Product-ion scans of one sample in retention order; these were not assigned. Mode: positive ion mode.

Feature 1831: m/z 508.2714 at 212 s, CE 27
strong (>30%): 508.272
weak (<5%): 184.072

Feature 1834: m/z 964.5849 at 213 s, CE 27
strong (>30%): 339.287

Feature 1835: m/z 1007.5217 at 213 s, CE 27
strong (>30%): 184.072
medium (5-30%): 104.106 185.075 522.352 523.242 523.355
weak (<5%): 86.096 504.342 505.345

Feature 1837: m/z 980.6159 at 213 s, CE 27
strong (>30%): 184.072 496.336
medium (5-30%): 104.106 478.326
weak (<5%): 86.096

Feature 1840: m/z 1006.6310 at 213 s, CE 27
strong (>30%): 184.072
medium (5-30%): 104.106 504.342 522.352
weak (<5%): 86.096

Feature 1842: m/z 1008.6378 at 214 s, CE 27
strong (>30%): 184.072 523.242 524.245
medium (5-30%): 104.106 185.076 186.076 522.352 523.355 524.358
weak (<5%): 86.096 105.110 504.342 505.345 506.348

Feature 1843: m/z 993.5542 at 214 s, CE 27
strong (>30%): 507.268 508.272 509.275

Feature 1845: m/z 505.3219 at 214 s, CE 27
strong (>30%): 133.100 134.104
medium (5-30%): 85.064 111.080 135.107 149.095 150.099 151.102 153.090 154.093 171.101 172.104 173.105 189.111 190.114 191.116
weak (<5%): 91.054 109.064 112.083 127.075 136.110 147.080 148.083 155.096 174.108 192.119 255.230 376.173

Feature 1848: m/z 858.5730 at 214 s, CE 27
strong (>30%): 255.230
medium (5-30%): 89.059 133.085
weak (<5%): 87.044 99.043 155.069

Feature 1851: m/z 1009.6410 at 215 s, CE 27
strong (>30%): 184.072 524.245 525.244
medium (5-30%): 104.106 185.076 186.076 522.351 523.242 523.355 524.358 525.361
weak (<5%): 86.096 105.110 504.341 505.344 506.347

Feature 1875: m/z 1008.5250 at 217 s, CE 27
strong (>30%): 184.072
medium (5-30%): 104.106 185.076 186.076 504.342 505.345 522.352 523.242 523.355 524.245 524.358
weak (<5%): 86.096 105.110 506.348

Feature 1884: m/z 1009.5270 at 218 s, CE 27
strong (>30%): 184.072
medium (5-30%): 104.106 105.110 185.076 186.076 505.345 506.348 522.352 523.242 523.355 524.245 524.358 525.244 525.360
weak (<5%): 86.096 504.342 507.350

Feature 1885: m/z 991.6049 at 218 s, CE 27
strong (>30%): 507.269

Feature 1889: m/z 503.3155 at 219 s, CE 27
strong (>30%): 133.101 134.104
medium (5-30%): 111.080 149.095 150.099 153.090 171.101 172.104 189.111 190.114
weak (<5%): 85.064 91.054 109.064 112.083 127.075 147.080 154.093

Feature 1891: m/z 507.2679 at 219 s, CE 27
strong (>30%): 507.268
weak (<5%): 359.181

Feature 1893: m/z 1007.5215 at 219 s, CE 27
strong (>30%): 184.072
medium (5-30%): 104.106 185.076 504.342 505.345 522.352 523.242 523.355
weak (<5%): 86.096 105.110

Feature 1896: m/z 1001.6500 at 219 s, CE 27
strong (>30%): 184.072 522.352
medium (5-30%): 104.106 504.341
weak (<5%): 86.096

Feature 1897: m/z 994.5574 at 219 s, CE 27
strong (>30%): 184.072 507.268 508.272 509.274 510.277
medium (5-30%): 510.348
weak (<5%): 86.096 133.100 255.230 492.342

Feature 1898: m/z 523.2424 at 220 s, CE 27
strong (>30%): 184.072
medium (5-30%): 104.106 105.110 185.075 505.345
weak (<5%): 86.096 523.243

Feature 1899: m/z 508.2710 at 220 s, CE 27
strong (>30%): 508.271
weak (<5%): 508.183 508.360

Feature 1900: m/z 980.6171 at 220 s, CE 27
strong (>30%): 184.072 496.336
medium (5-30%): 104.106 478.325
weak (<5%): 86.096

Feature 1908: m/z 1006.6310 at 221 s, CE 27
strong (>30%): 184.072 522.352
medium (5-30%): 104.106 504.342
weak (<5%): 86.096

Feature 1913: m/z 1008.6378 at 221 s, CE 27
strong (>30%): 184.072 523.242 524.245
medium (5-30%): 104.106 105.110 185.076 505.345 522.352 523.355 524.358
weak (<5%): 86.096 124.999 186.076 504.341 506.348

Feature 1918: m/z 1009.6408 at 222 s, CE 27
strong (>30%): 184.072 524.245 525.244
medium (5-30%): 104.106 105.110 185.076 186.076 505.345 522.352 523.242 523.355 524.358 525.360
weak (<5%): 86.096 124.999 339.286 340.290 504.342 506.347 507.351

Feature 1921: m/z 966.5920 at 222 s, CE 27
strong (>30%): 339.287 340.290 341.293
weak (<5%): 89.059 155.009 265.251 266.254 308.293 309.296 462.295 463.298 464.301 480.304 481.310

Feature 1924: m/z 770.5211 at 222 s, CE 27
strong (>30%): 255.230
weak (<5%): 89.059 99.043 133.085 155.069 286.308

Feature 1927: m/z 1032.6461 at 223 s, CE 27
strong (>30%): 184.072
medium (5-30%): 548.367
weak (<5%): 86.096 124.999 530.356

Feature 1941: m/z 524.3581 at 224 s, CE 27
strong (>30%): 184.072 185.076
medium (5-30%): 104.106 105.110 186.076 339.287 506.348 524.358
weak (<5%): 86.096

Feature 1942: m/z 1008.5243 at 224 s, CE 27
strong (>30%): 184.072 523.242
medium (5-30%): 104.106 185.076 186.076 505.345 522.352 523.355 524.245 524.358
weak (<5%): 86.096 105.110 504.341 506.348

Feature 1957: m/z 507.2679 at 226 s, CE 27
strong (>30%): 507.268
weak (<5%): 359.181

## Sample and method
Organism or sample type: Helicoverpa armigera
Instrument: Thermo Fusion Tribrid Orbitrap
Study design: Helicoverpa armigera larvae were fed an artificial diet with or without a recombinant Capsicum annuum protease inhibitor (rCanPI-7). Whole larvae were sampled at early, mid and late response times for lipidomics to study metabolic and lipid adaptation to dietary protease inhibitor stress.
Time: late response (48 h)
Medium: artificial diet
Treatment: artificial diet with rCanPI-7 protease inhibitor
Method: positive mode
Material: whole larvae
Project: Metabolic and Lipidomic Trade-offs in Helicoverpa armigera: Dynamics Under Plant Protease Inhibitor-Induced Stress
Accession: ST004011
